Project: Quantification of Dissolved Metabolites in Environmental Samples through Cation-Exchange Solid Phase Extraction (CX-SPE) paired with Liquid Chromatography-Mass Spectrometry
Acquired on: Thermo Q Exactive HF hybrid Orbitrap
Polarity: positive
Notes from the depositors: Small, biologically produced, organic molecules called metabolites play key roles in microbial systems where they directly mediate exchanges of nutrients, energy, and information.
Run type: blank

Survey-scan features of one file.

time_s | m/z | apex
112 | 193.134 | 7.9e4
112 | 116.071 | 6.6e4
112 | 187.080 | 6.5e4
112 | 165.102 | 6.3e4
112 | 156.081 | 4.6e4
112 | 230.118 | 4.2e4
112 | 302.138 | 3.7e4
112 | 81.070 | 3.5e4
112 | 228.160 | 3.3e4
112 | 177.102 | 3.2e4
112 | 138.969 | 2.9e4
112 | 447.160 | 2.8e4
112 | 391.189 | 2.7e4
112 | 152.128 | 1.1e5
112 | 182.118 | 5.4e4
112 | 179.118 | 3.7e4
112 | 314.180 | 3.5e4
112 | 61.062 | 2.3e4
112 | 244.264 | 2.2e4
113 | 128.107 | 1.1e5
113 | 182.139 | 1.1e5
113 | 103.076 | 4.3e4
113 | 185.129 | 2.6e4
114 | 122.060 | 7.2e4
114 | 166.123 | 4.6e4
114 | 84.045 | 3.2e4
114 | 225.123 | 2.2e4
115 | 406.056 | 2.0e4
116 | 115.076 | 1.2e5
116 | 492.324 | 6.7e4
116 | 134.090 | 5.8e4
116 | 222.113 | 5.0e4
116 | 120.081 | 3.6e4
116 | 148.112 | 3.4e4
116 | 327.201 | 3.3e4
116 | 158.081 | 2.2e4
117 | 162.091 | 1.4e5
117 | 152.107 | 8.5e4
117 | 125.060 | 7.3e4
117 | 187.144 | 5.5e4
117 | 121.029 | 4.8e4
117 | 202.086 | 4.7e4
117 | 667.161 | 4.7e4
117 | 210.092 | 4.1e4
117 | 84.081 | 4.0e4
117 | 206.118 | 3.7e4
117 | 134.097 | 3.4e4
117 | 270.112 | 3.4e4
117 | 150.113 | 2.6e4
117 | 339.264 | 2.4e4
117 | 449.338 | 2.4e4
118 | 154.086 | 1.4e5
118 | 456.073 | 1.4e5
118 | 286.012 | 1.1e5
118 | 125.096 | 6.0e4
118 | 220.097 | 5.4e4
118 | 299.161 | 3.8e4
118 | 121.065 | 3.1e4
118 | 101.108 | 2.6e4
118 | 235.075 | 2.1e4
119 | 285.181 | 8.3e4
119 | 341.104 | 7.6e4
119 | 343.295 | 7.6e4
119 | 209.138 | 5.8e4
119 | 107.086 | 5.1e4
119 | 144.081 | 4.2e4
119 | 224.186 | 4.0e4
119 | 202.144 | 3.9e4
119 | 298.156 | 3.7e4
119 | 680.480 | 3.2e4
119 | 174.091 | 2.9e4
120 | 148.076 | 1.3e5
120 | 143.107 | 6.3e4
120 | 130.065 | 5.7e4
120 | 121.086 | 5.0e4
120 | 112.062 | 4.2e4
120 | 151.092 | 3.6e4
120 | 106.066 | 3.5e4
120 | 192.160 | 3.2e4
120 | 123.117 | 3.0e4
120 | 358.234 | 2.9e4
120 | 224.100 | 2.6e4
120 | 298.176 | 2.6e4
120 | 678.070 | 2.5e4
120 | 170.027 | 2.3e4
120 | 145.097 | 1.9e4
121 | 185.118 | 6.1e4
121 | 105.074 | 2.8e4
121 | 81.070 | 2.5e4
121 | 281.150 | 2.0e4
122 | 171.102 | 3.3e4
122 | 224.071 | 2.5e4
122 | 355.102 | 2.3e4
123 | 105.045 | 1.3e5
123 | 248.186 | 8.1e4
123 | 284.207 | 5.5e4
123 | 157.076 | 4.8e4
123 | 111.044 | 4.0e4
123 | 85.065 | 3.0e4
123 | 131.163 | 2.8e4
123 | 216.124 | 2.5e4
123 | 195.113 | 2.4e4
123 | 225.110 | 2.3e4
123 | 140.986 | 2.2e4
124 | 101.079 | 1.4e5
124 | 198.055 | 1.0e5
124 | 216.159 | 7.1e4
124 | 249.124 | 4.6e4
124 | 246.243 | 4.4e4
124 | 296.170 | 4.2e4
124 | 145.076 | 4.2e4
124 | 153.102 | 4.1e4
124 | 332.254 | 3.9e4
124 | 274.201 | 2.8e4
124 | 484.057 | 2.4e4
124 | 407.050 | 2.4e4
124 | 114.067 | 2.0e4
125 | 198.149 | 1.3e5
125 | 296.141 | 2.4e4
125 | 165.048 | 2.3e4
126 | 152.128 | 7.5e4
126 | 117.091 | 4.5e4
126 | 402.234 | 4.0e4
126 | 244.154 | 3.9e4
126 | 274.213 | 3.2e4
126 | 453.344 | 2.5e4
126 | 245.096 | 1.9e4
127 | 135.102 | 1.0e5
127 | 157.083 | 8.0e4
127 | 206.027 | 5.6e4
127 | 171.055 | 5.3e4
127 | 123.056 | 4.9e4
127 | 316.176 | 2.6e4
127 | 191.092 | 2.4e4
127 | 223.054 | 2.2e4
128 | 112.076 | 1.2e5
128 | 230.970 | 1.1e5
128 | 96.081 | 1.0e5
128 | 442.058 | 8.8e4
128 | 271.996 | 4.8e4
128 | 229.199 | 2.7e4
129 | 133.086 | 9.2e4
129 | 160.076 | 7.1e4
129 | 134.071 | 6.9e4
129 | 143.118 | 5.5e4
129 | 194.064 | 4.3e4
129 | 115.089 | 3.4e4
129 | 182.139 | 3.1e4
129 | 216.066 | 2.3e4
129 | 391.190 | 2.0e4
129 | 366.211 | 1.9e4
130 | 200.071 | 1.4e5
130 | 103.087 | 1.3e5
130 | 177.113 | 5.9e4
130 | 134.060 | 5.3e4
130 | 61.048 | 2.7e4
130 | 93.034 | 2.5e4
130 | 382.259 | 4.5e4
130 | 324.077 | 4.3e4
130 | 155.118 | 3.2e4
130 | 411.260 | 2.6e4
130 | 215.139 | 1.7e4
131 | 182.154 | 1.0e5
131 | 188.071 | 9.4e4
131 | 200.164 | 8.0e4
131 | 225.159 | 5.8e4
131 | 200.107 | 4.3e4
131 | 331.202 | 2.5e4
131 | 210.185 | 2.2e4
131 | 217.089 | 1.8e4
133 | 131.061 | 1.1e5
133 | 358.207 | 7.0e4
133 | 138.066 | 5.0e4
133 | 242.118 | 4.6e4
133 | 163.087 | 2.9e4
134 | 227.175 | 8.0e4
134 | 151.033 | 4.0e4
134 | 207.124 | 2.6e4
135 | 158.118 | 1.4e5
135 | 184.133 | 1.2e5
135 | 98.061 | 1.2e5
135 | 168.102 | 1.1e5
135 | 155.107 | 9.3e4
135 | 116.017 | 9.3e4
135 | 156.102 | 8.8e4
135 | 142.086 | 8.4e4
135 | 217.107 | 8.4e4
135 | 137.071 | 7.6e4
135 | 202.144 | 7.4e4
135 | 244.101 | 7.3e4
135 | 187.144 | 7.1e4
135 | 172.097 | 6.6e4
135 | 201.066 | 6.3e4
135 | 210.113 | 6.1e4
135 | 227.139 | 5.4e4
135 | 200.128 | 5.1e4
135 | 163.050 | 4.7e4
135 | 164.071 | 4.4e4
135 | 195.113 | 4.1e4
135 | 161.071 | 3.7e4
135 | 167.118 | 3.6e4
135 | 315.158 | 3.5e4
135 | 208.097 | 3.5e4
135 | 238.108 | 3.5e4
135 | 149.071 | 2.8e4
135 | 244.264 | 2.7e4
135 | 245.150 | 2.5e4
136 | 144.102 | 1.3e5
136 | 315.191 | 1.2e5
136 | 190.050 | 1.2e5
136 | 196.097 | 1.0e5
136 | 133.086 | 8.6e4
136 | 83.050 | 8.4e4
136 | 359.243 | 8.4e4
136 | 189.066 | 8.3e4
136 | 187.050 | 8.3e4
136 | 132.102 | 7.2e4
136 | 178.086 | 7.0e4
136 | 202.180 | 6.9e4
136 | 247.167 | 6.4e4
136 | 182.081 | 6.1e4
136 | 209.129 | 6.0e4
136 | 198.113 | 6.0e4
136 | 224.128 | 5.4e4
136 | 408.110 | 5.3e4
136 | 181.097 | 5.2e4
136 | 169.097 | 5.1e4
136 | 184.097 | 5.0e4
136 | 172.058 | 4.9e4
136 | 193.102 | 4.8e4
136 | 303.203 | 4.5e4
136 | 225.123 | 4.5e4
136 | 202.108 | 4.4e4
136 | 216.066 | 4.3e4
136 | 360.248 | 4.2e4
136 | 315.301 | 3.9e4
136 | 224.092 | 3.9e4
136 | 216.124 | 3.8e4
136 | 226.108 | 3.7e4
136 | 167.093 | 3.6e4
136 | 197.071 | 3.6e4
136 | 214.144 | 3.5e4
136 | 242.139 | 3.3e4
136 | 211.108 | 3.3e4
136 | 240.123 | 3.3e4
136 | 141.102 | 3.3e4
136 | 153.066 | 3.0e4
136 | 213.066 | 3.0e4
136 | 195.088 | 2.8e4
136 | 128.071 | 2.7e4
136 | 167.082 | 2.3e4
137 | 253.128 | 1.3e5
137 | 380.174 | 1.2e5
137 | 142.123 | 1.2e5
137 | 163.098 | 1.1e5
137 | 246.181 | 9.4e4
137 | 140.082 | 9.2e4
137 | 142.098 | 8.1e4
137 | 394.190 | 7.9e4
137 | 129.102 | 5.8e4
137 | 154.098 | 5.2e4
137 | 372.239 | 5.1e4
137 | 438.179 | 4.8e4
137 | 173.071 | 4.3e4
137 | 145.097 | 4.1e4
137 | 281.150 | 4.0e4
137 | 189.114 | 4.0e4
137 | 140.118 | 3.5e4
137 | 117.066 | 3.4e4
137 | 181.109 | 3.4e4
137 | 139.098 | 3.1e4
137 | 382.201 | 3.0e4
137 | 84.045 | 3.0e4
137 | 175.098 | 2.8e4
137 | 101.108 | 2.1e4
137 | 127.050 | 2.1e4
138 | 422.184 | 9.4e4
138 | 229.118 | 5.1e4
138 | 164.093 | 3.0e4
138 | 61.061 | 2.3e4
138 | 227.292 | 2.3e4
139 | 310.045 | 1.1e5
139 | 336.147 | 6.4e4
139 | 506.206 | 4.6e4
139 | 158.081 | 4.0e4
139 | 445.667 | 3.4e4
139 | 100.087 | 2.8e4
139 | 245.113 | 2.7e4
139 | 215.103 | 2.6e4
139 | 139.018 | 2.2e4
140 | 656.253 | 9.7e4
140 | 505.222 | 8.0e4
140 | 578.275 | 6.7e4
140 | 198.124 | 6.2e4
140 | 230.248 | 6.1e4
140 | 461.139 | 5.1e4
140 | 410.184 | 3.3e4
140 | 153.077 | 3.0e4
140 | 613.245 | 2.8e4
140 | 150.112 | 2.7e4
140 | 524.216 | 2.2e4
140 | 108.056 | 2.2e4
140 | 111.075 | 2.1e4
140 | 91.042 | 1.9e4
141 | 447.159 | 5.4e4
141 | 119.061 | 4.9e4
141 | 385.197 | 1.8e4
142 | 252.049 | 3.8e4
142 | 96.058 | 2.5e4
142 | 115.123 | 2.4e4
142 | 475.142 | 2.4e4
142 | 138.969 | 2.3e4
142 | 453.190 | 2.1e4
142 | 298.176 | 1.6e4
144 | 193.095 | 7.1e4
144 | 105.074 | 3.7e4
144 | 139.988 | 3.2e4
144 | 258.170 | 3.2e4
144 | 505.120 | 2.8e4
144 | 212.900 | 2.4e4
144 | 211.295 | 2.3e4
144 | 550.709 | 4.0e4
144 | 183.113 | 4.0e4
144 | 156.077 | 4.0e4
144 | 134.118 | 2.5e4
144 | 252.138 | 2.3e4
144 | 217.089 | 2.1e4
144 | 251.223 | 2.1e4
144 | 371.229 | 1.8e4
144 | 194.129 | 1.8e4
144 | 436.342 | 1.8e4
144 | 179.118 | 1.7e4
144 | 251.985 | 1.6e4
145 | 166.975 | 5.9e4
145 | 214.126 | 3.7e4
145 | 280.121 | 3.2e4
145 | 467.147 | 2.9e4
145 | 78.956 | 2.1e4
145 | 100.051 | 1.7e4
145 | 394.234 | 1.5e4
145 | 127.062 | 1.5e4
146 | 155.082 | 2.0e4
146 | 245.095 | 1.8e4
146 | 152.107 | 1.8e4
147 | 82.945 | 2.1e4
148 | 89.080 | 1.6e4
149 | 62.982 | 1.3e5
150 | 161.096 | 2.1e4
150 | 227.288 | 2.1e4
150 | 243.134 | 1.7e4
150 | 135.044 | 1.6e4
150 | 160.108 | 1.5e4
151 | 339.621 | 1.0e5
151 | 256.059 | 5.0e4
151 | 126.078 | 4.3e4
151 | 203.139 | 3.1e4
151 | 279.159 | 2.4e4
151 | 268.155 | 2.3e4
151 | 240.123 | 1.5e4
152 | 164.107 | 2.1e4
152 | 493.326 | 1.6e4
153 | 112.062 | 3.4e4
153 | 216.095 | 2.8e4
153 | 312.041 | 1.5e4
154 | 212.033 | 1.1e5
154 | 503.124 | 6.6e4
154 | 294.032 | 3.6e4
154 | 67.030 | 2.0e4
154 | 245.095 | 2.0e4
154 | 150.091 | 1.9e4
154 | 170.027 | 1.8e4
154 | 183.102 | 1.8e4
154 | 140.143 | 1.7e4
154 | 403.234 | 1.5e4
155 | 420.121 | 1.1e5
155 | 131.163 | 3.0e4
155 | 144.927 | 2.4e4
155 | 220.169 | 1.8e4
155 | 141.066 | 1.5e4
155 | 167.118 | 1.5e4
155 | 308.197 | 1.4e4
156 | 474.144 | 3.9e4
156 | 407.050 | 3.7e4
156 | 214.050 | 3.4e4
156 | 113.060 | 2.4e4
156 | 144.081 | 2.3e4
156 | 85.040 | 2.1e4
156 | 217.089 | 2.0e4
156 | 216.124 | 2.0e4
156 | 452.321 | 2.0e4
156 | 663.454 | 1.9e4
156 | 185.129 | 1.6e4
156 | 410.374 | 1.6e4
157 | 89.071 | 1.4e5
157 | 180.113 | 1.9e4
157 | 149.060 | 1.8e4
157 | 227.286 | 1.8e4
157 | 421.049 | 1.7e4
159 | 86.097 | 2.3e4
159 | 147.063 | 1.4e4
